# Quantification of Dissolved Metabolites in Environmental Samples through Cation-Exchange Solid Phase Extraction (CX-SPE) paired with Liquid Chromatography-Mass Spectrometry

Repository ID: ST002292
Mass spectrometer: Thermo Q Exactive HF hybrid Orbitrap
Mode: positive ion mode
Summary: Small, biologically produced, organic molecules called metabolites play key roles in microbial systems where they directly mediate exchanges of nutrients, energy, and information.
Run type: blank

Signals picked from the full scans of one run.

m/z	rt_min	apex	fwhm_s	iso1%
108.081	12.24	1.5e4	35	-
164.107	12.25	1.3e4	27	-
279.903	12.27	1.9e4	32	-
430.023	12.27	1.7e4	20	-
184.920	12.27	1.3e4	18	-
402.883	12.28	1.5e4	33	-
105.045	12.30	6.6e4	8	-
186.222	12.30	1.3e4	19	-
492.324	12.32	1.6e4	44	-
137.071	12.32	1.3e4	13	-
157.134	12.32	1.3e4	6	-
127.062	12.33	1.3e4	40	-
198.185	12.33	1.2e4	14	-
105.045	12.35	7.5e4	7	-
216.096	12.35	2.1e4	11	-
438.842	12.35	1.7e4	31	-
115.051	12.35	1.5e4	85	-
154.086	12.35	1.3e4	6	-
240.918	12.37	3.1e4	56	-
322.867	12.37	2.1e4	69	-
396.916	12.37	1.8e4	89	-
397.398	12.37	1.8e4	91	-
384.221	12.37	1.6e4	38	-
113.046	12.37	1.5e4	44	-
296.918	12.37	1.5e4	33	-
318.301	12.37	1.3e4	8	-
262.900	12.37	1.3e4	13	-
382.877	12.38	2.4e4	61	-
233.112	12.38	1.5e4	21	-
148.097	12.38	1.4e4	18	-
98.985	12.38	1.3e4	119	-
114.103	12.38	1.3e4	5	-
256.264	12.38	1.2e4	35	-
296.052	12.40	3.6e4	47	-
322.910	12.40	2.3e4	83	-
226.905	12.40	1.9e4	40	-
129.957	12.40	1.8e4	75	-
402.016	12.40	1.5e4	16	-
452.322	12.40	1.3e4	29	-
106.053	12.42	4.1e4	195	-
